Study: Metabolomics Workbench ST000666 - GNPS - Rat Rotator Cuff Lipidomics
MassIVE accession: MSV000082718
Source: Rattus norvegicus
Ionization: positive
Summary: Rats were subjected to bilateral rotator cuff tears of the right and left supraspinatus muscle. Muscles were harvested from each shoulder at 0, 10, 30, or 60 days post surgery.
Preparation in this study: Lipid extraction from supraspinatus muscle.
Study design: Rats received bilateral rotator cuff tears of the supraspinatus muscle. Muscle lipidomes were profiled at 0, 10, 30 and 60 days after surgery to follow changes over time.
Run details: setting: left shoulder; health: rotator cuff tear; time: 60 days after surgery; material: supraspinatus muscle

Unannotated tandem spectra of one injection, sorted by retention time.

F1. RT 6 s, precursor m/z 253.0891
59.0636=38
116.9682=31
195.0358=100
253.0892=8

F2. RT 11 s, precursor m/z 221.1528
59.0645=31
62.9844=32
98.9743=6
118.9825=25
137.0964=34
138.9685=65
143.0199=21
153.0892=14
161.0333=100
161.0968=30
162.0083=30
163.0730=37
165.0898=23
175.1518=23
179.0384=20
179.0530=16
179.0739=23
179.0889=66
193.0999=8
197.9966=16
202.0784=33

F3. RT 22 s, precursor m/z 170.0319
152.0210=43
162.1124=63
170.0320=100

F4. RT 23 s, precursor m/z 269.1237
104.9927=5
112.8956=29
137.0452=100
166.9499=10
186.9935=6
263.1138=6

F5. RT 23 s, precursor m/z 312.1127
112.8959=16
114.8949=30
137.0456=100
150.0545=5
166.9472=23
180.9218=5
186.9942=7
207.0150=8
249.0375=18
249.0969=4
263.0098=13
263.0637=4
263.1123=12
263.1323=4
268.8383=10
268.9865=4
268.9992=17
269.0407=23
269.1099=39
277.1132=5
312.1127=17

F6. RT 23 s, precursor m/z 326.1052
112.8943=8
134.0612=12
151.9509=10
165.0655=20
166.9536=5
185.9548=14
192.0131=29
207.9822=27
210.1175=8
246.0816=12
262.0934=13
262.7561=4
263.0116=13
263.1077=30
265.9508=13
268.8245=24
269.0134=9
269.1054=100
311.8586=9
312.0910=19
312.1775=23
312.1874=19

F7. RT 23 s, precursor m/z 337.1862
112.8958=6
136.9411=19
138.9374=100
140.9356=39
164.9445=8
170.0988=4
178.8757=6
180.9758=4
192.0140=12
194.9064=4
207.9873=9
236.9154=59
237.9178=5
238.9143=64
244.0754=6
265.9503=5
265.9842=5
268.8360=11
269.1136=29
312.0803=12
312.1663=4
312.2049=6
326.0534=6
326.0959=7
326.1426=7
337.1846=82

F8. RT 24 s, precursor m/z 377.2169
112.8953=8
114.8929=30
136.9389=18
136.9758=7
138.9375=6
166.9496=8
180.9651=8
207.9881=17
212.8400=6
212.9678=4
236.9160=25
238.9131=26
276.9029=6
278.8966=32
278.9513=20
290.8863=8
292.8771=6
294.8735=53
294.9300=39
312.0927=4
326.1061=5
336.6922=4
336.8887=7
337.0719=5
337.1064=30
337.1860=37
359.2040=4
377.2186=100

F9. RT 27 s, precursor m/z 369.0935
176.8750=4
237.0525=11
251.0322=4
270.9469=44
357.1307=100
357.2485=6
369.0934=84

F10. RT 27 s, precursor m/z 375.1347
112.8965=2
176.8750=3
237.0507=5
270.9472=27
277.0808=4
292.8769=4
357.1310=26
368.9227=5
369.0938=54
369.1294=40
369.1731=4
369.2057=3
375.1372=100

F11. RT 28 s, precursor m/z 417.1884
59.0623=2
136.9398=4
138.9389=3
160.9012=3
176.8742=9
180.9682=1
218.9439=11
220.9399=4
234.9155=5
236.9149=2
300.9469=9
301.0695=2
316.9216=9
318.9160=6
319.0411=2
357.1366=3
369.0948=5
369.1348=3
375.0571=3
375.1179=7
375.1418=13
398.9202=5
399.1013=7
399.1455=11
399.1748=19
399.2174=2
399.2577=4
417.1871=100

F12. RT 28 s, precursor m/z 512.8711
176.8747=6
218.9445=7
234.9161=11
316.9188=10
318.9174=4
332.8899=8
375.1392=7
399.1495=4
399.1777=8
399.1990=5
417.1855=100
417.2521=11

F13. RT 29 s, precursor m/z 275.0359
94.9307=10
147.0556=8
154.1219=4
172.0728=9
172.1318=44
275.0353=100

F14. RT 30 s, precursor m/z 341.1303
179.0788=5
214.9553=4
265.1430=6
265.1877=6
275.0378=5
275.1072=10
279.1002=10
325.0334=10
325.0619=6
325.0806=7
325.1040=11
325.1407=100
325.1884=10
325.2293=14

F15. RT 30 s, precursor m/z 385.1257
59.0632=7
136.9406=9
176.8751=6
253.0465=13
255.0679=7
265.0994=8
275.0413=7
281.1314=7
303.0560=11
325.0316=13
325.0711=7
325.1053=9
325.1413=75
325.2256=6
340.9977=7
341.0161=6
341.1336=90
341.1877=9
385.1262=100

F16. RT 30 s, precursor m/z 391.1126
149.0239=16
253.0512=12
255.0628=10
259.0744=7
261.0430=5
275.0402=5
303.0519=8
308.9584=6
325.0250=6
325.0705=7
325.1151=9
325.1465=31
325.1749=9
325.2150=6
330.9612=15
341.0952=6
341.1111=8
341.1367=48
341.1804=7
341.2154=4
385.0499=13
385.0780=8
385.1268=100
385.1857=38
391.1139=27

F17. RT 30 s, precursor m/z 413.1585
59.0629=16
149.0257=9
219.0470=7
253.0549=7
259.0714=17
293.0886=5
303.0490=14
325.1400=25
325.1596=7
330.9563=9
341.0799=7
341.1128=15
341.1369=55
341.2167=8
355.2766=7
385.0481=18
385.0877=7
385.1238=65
385.1524=26
385.1694=5
385.1977=37
391.0779=7
391.1300=25
391.1515=79
391.2069=18
391.2356=13
391.2799=13
413.1584=100

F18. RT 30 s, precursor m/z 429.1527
59.0644=8
232.9914=50
234.9906=6
270.9497=5
293.0815=22
295.0883=9
295.1018=6
325.0319=10
356.2664=21
374.2660=6
385.1253=6
413.1696=8
425.1558=100
425.1961=10
425.2494=5
427.0997=5
427.1391=13
427.1711=33
427.2177=11
427.3239=10
429.1490=43

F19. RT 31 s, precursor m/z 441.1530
232.9913=23
234.9882=11
237.0515=7
293.0789=7
309.0767=14
311.0891=5
325.0313=6
337.1031=7
356.2731=8
369.0985=8
385.1290=7
387.0886=11
413.1537=10
424.9672=7
425.1221=7
425.1503=59
427.1277=6
427.1466=11
427.1662=17
427.2206=8
427.3152=8
429.0901=18
429.1200=6
429.1533=32
429.1884=28
429.2529=6
429.2765=15
441.1498=100

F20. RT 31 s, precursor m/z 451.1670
195.0347=8
232.9921=16
293.0802=8
309.0746=27
321.0374=6
325.0304=6
351.1244=6
356.2780=7
359.1236=8
374.2737=12
413.1400=18
425.1539=100
425.1953=13
425.2273=12
427.1663=59
428.8681=7
429.1500=79
429.1850=22
429.2237=13
429.2491=7
441.1131=26
441.1350=31
441.1546=88
441.1761=20
441.2150=18
441.2510=13
441.3493=9
451.1621=35

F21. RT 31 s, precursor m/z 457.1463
232.9932=7
293.0748=9
295.0782=10
309.0725=11
325.0679=20
352.9483=9
356.2688=12
369.1243=8
391.1555=7
413.1514=13
423.2661=10
425.1219=7
425.1517=18
425.1728=7
427.1730=21
428.9294=8
429.1775=14
429.2204=7
433.2317=16
441.1030=6
441.1472=70
441.1915=6
441.2182=8
451.0941=7
451.1186=10
451.1745=36
451.2016=18
457.1446=100

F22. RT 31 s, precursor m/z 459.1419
217.0197=11
232.9926=7
293.0862=6
294.9319=8
309.0694=8
325.0734=14
327.0739=11
376.9310=14
391.1944=12
425.1586=19
427.1351=8
427.1721=12
429.1570=20
429.1903=8
429.2416=12
441.1458=53
441.1893=7
441.2322=9
441.2467=7
451.1684=15
451.1947=20
451.2193=8
457.1032=7
457.1447=100
457.1899=17
457.2203=13
457.2450=7
459.1416=19

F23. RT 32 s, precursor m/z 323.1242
59.0643=12
96.9247=9
135.0793=5
145.1001=10
147.0847=5
147.1163=21
154.1315=11
161.0827=8
186.1149=12
191.1032=6
207.0966=6
211.1529=9
252.1658=7
263.1375=14
263.1673=7
287.1642=18
287.2073=15
305.0479=23
305.1134=100
305.1382=43
305.1521=15
305.1788=80
305.2161=46

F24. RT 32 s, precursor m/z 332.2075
55.0571=8
57.0355=10
59.0619=36
67.0564=7
81.0359=7
81.0713=9
93.0687=11
104.9939=11
145.1010=12
165.0926=11
177.1033=15
181.1205=7
191.1052=7
217.1691=8
245.1157=8
263.1238=23
305.0502=13
305.1153=32
305.1334=11
305.1779=20
305.2567=9
314.1892=18
323.0670=7
323.0847=7
323.1259=100
323.1559=18
323.1880=29
323.2285=9

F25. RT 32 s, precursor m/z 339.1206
158.9966=7
165.0904=4
180.9876=4
211.1457=5
215.0152=6
225.1422=5
233.1191=4
237.1010=4
256.9638=31
274.9742=16
279.2298=7
287.1671=4
297.2040=5
305.1245=22
305.1583=7
305.1919=5
323.0936=5
323.1244=29
323.1565=18
323.2093=14
323.2330=6
332.1353=16
332.1689=15
332.1842=5
332.2050=8
332.2234=25
332.3000=4
339.1211=100

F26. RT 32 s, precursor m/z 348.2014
120.9649=19
136.0490=10
136.0591=10
165.0895=11
167.0132=13
178.0874=12
215.0147=15
256.9685=17
266.1521=10
274.9736=20
288.1547=23
305.1152=30
305.1677=30
305.1999=16
323.1286=48
323.1934=11
323.2149=35
332.1110=11
332.2113=27
332.2812=38
338.9731=16
339.0673=22
339.1197=100
339.1657=60
339.2055=26
339.2266=20
339.2941=29
348.2000=37

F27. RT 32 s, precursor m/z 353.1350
59.0625=15
149.0603=13
151.1142=9
229.0450=14
232.9869=9
250.9936=19
266.1518=14
270.1419=10
270.9474=42
274.9764=20
288.0841=10
292.9891=18
305.1175=14
307.1727=13
323.1257=31
330.1987=9
332.1283=9
332.2256=26
338.9426=11
339.1208=100
339.1525=22
339.1750=12
348.1154=16
348.1595=32
348.1868=20
348.2063=25
348.3218=21
353.1386=81

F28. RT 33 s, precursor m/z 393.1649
136.9402=3
149.0231=15
195.0391=4
205.0919=3
249.0847=4
257.0995=7
269.0637=5
270.9426=4
274.9738=4
294.9321=17
310.1776=4
311.1746=5
311.1909=3
339.1255=18
348.1633=7
348.1987=5
348.2452=4
352.9595=3
353.0995=5
353.1362=18
353.1576=4
353.1862=7
353.2231=11
381.1144=8
381.1704=55
381.2237=8
381.3136=4
393.1676=100

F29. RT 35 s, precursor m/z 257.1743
57.0771=5
59.0625=5
98.9759=20
131.0806=6
166.1359=14
173.1273=25
175.1447=8
193.1544=16
196.9528=30
197.1171=30
208.1793=22
211.1781=20
214.1619=6
214.1801=34
214.9595=18
215.1425=10
219.1758=23
228.1957=22
232.1680=10
232.9910=100
233.1572=23
233.1692=6
239.1662=4
250.1238=13
250.1512=20
250.1778=58
250.1994=11
250.2277=10

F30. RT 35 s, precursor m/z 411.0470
217.0177=100
387.0092=10
387.1382=5
387.1790=43
387.2167=10
387.2984=5
411.0447=12

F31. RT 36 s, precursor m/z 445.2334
59.0637=61
217.0178=14
387.1803=4
411.0444=3
411.1708=3
445.2369=100

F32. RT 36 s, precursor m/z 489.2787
217.0195=4
275.0422=4
445.2356=100
469.1397=6
469.1818=19
469.1985=5
489.2746=9

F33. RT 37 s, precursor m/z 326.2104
59.0627=6
96.0411=3
108.0517=4
132.0837=11
154.0980=5
154.1210=14
168.1115=11
190.1593=16
193.0931=3
206.1523=4
210.1279=3
234.1843=21
235.1930=14
252.1581=10
252.1963=51
252.2205=7
266.1566=15
266.1714=3
268.1927=3
326.2118=100

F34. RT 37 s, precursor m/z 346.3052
59.0633=100
151.1096=5
190.1595=5
234.1626=4
234.1881=4
235.1657=9
252.1998=12
266.1443=5
286.2489=4
326.1407=7
326.1804=5
326.2052=20
326.2313=14
327.0070=7
327.0768=16
327.1336=8
327.1560=43
327.2233=13
329.0110=4
346.3072=23

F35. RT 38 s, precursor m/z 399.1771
256.9637=6
274.9754=16
292.9902=6
342.1973=19
343.2081=6
358.2282=100
399.1803=26

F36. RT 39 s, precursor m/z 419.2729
59.0644=18
149.0239=9
183.1190=5
195.0343=13
197.0788=7
215.1322=5
285.0955=15
289.0887=13
336.2014=5
349.1772=5
349.2141=12
358.2292=14
359.1841=7
386.2107=5
386.2319=7
387.1782=25
399.1725=8
399.2492=10
399.3006=6
404.1922=6
404.2237=74
404.2522=7
404.2882=5
409.0097=24
409.1668=100
409.2484=8
409.2729=5
409.2905=5

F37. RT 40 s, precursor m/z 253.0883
59.0636=41
116.9685=33
195.0360=100
217.0188=4
253.0898=6

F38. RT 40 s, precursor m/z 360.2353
195.0359=100
214.9532=5
232.9660=5
251.2153=10
253.0906=10
293.2061=7
311.1868=9
360.2361=23

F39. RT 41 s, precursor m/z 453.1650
59.0625=1
195.0364=2
259.0667=2
301.0667=5
356.2140=5
372.2437=26
425.1293=6
425.1566=18
425.2651=3
453.1672=100

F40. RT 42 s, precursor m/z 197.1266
53.0446=10
57.0372=6
59.0622=8
113.9545=9
116.9673=36
117.9729=8
118.9775=16
136.9320=7
137.0700=6
143.1538=100
154.9735=5
155.0467=12
155.0818=21
155.1058=7
155.9792=11
167.0845=5
169.8941=11
173.9837=10
197.1278=38

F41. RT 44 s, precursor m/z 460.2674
195.0373=7
240.1341=8
274.9759=6
414.9530=5
415.2123=100
415.2854=17
460.2704=34

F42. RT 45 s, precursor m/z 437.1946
59.0624=12
151.1111=4
169.1198=7
195.0369=7
196.9160=6
210.1861=5
216.9501=5
223.1357=6
232.9712=6
240.1581=6
241.1446=11
252.9806=8
256.9647=4
258.1734=4
273.0734=11
274.9731=4
283.1912=11
295.0358=6
300.2125=7
313.0488=4
318.1992=15
318.2235=7
318.2979=13
338.9641=5
376.9367=4
377.1339=6
379.1912=7
437.1921=100

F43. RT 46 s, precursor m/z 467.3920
59.0637=50
169.1028=14
177.1218=10
184.0781=14
195.0368=35
196.0412=19
196.9165=9
243.0256=10
273.0746=22
292.9897=9
314.9954=11
334.9287=11
352.9198=11
406.9846=9
409.2615=25
409.3427=64
436.9174=10
436.9421=15
436.9660=16
437.1660=14
437.1963=100
437.2161=56
437.2458=9
437.2881=45
437.3103=22
437.3533=38
437.3863=10
467.3919=92

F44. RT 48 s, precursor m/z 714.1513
371.0537=6
521.1439=11
594.1642=12
610.1475=11
616.1758=4
626.1678=4
654.1339=26
656.1696=100
672.1374=60
698.1790=35
714.1486=62

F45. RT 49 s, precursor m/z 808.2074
610.1472=14
614.1823=83
616.1780=14
626.1608=5
656.1700=40
672.1392=100
698.1774=11
714.1514=46
808.2126=80

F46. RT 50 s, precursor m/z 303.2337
203.1433=24
219.1741=100
264.2312=8
303.2310=15

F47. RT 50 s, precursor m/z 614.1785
175.1510=1
187.1151=1
201.1263=1
203.1411=3
219.1752=22
243.2081=1
264.2336=3
285.2070=1
285.2258=3
303.2310=14
555.1696=14
612.2521=2
614.1797=100

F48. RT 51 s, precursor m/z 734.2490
555.1674=13
614.1822=84
616.1755=100
674.2267=23
734.2574=4

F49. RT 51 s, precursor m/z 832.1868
557.1630=4
616.1771=100
810.2053=62
832.1872=16

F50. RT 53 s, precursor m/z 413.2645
59.0630=100
148.8897=7
195.0351=12
196.0391=7
221.1805=5
224.1655=9
232.9823=6
237.0801=7
250.9914=11
266.2092=25
266.2300=5
269.0051=15
281.1737=6
293.0031=8
311.0136=18
312.1848=5
354.2234=5
355.2153=5
356.2103=7
372.0563=13
372.2416=63
372.3113=10
413.2637=59

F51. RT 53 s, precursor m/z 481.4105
59.0630=36
184.0780=9
195.0364=8
219.1800=10
224.1664=8
232.9849=4
251.0010=8
266.2071=33
269.0011=33
287.0248=5
287.1964=7
293.0111=6
311.0154=32
316.1301=4
330.0081=5
352.9440=4
353.0622=9
372.2343=13
372.2514=13
413.1795=7
413.2296=14
413.2644=100
413.3175=6
413.3308=10
413.3565=5
423.3667=25
481.4114=98
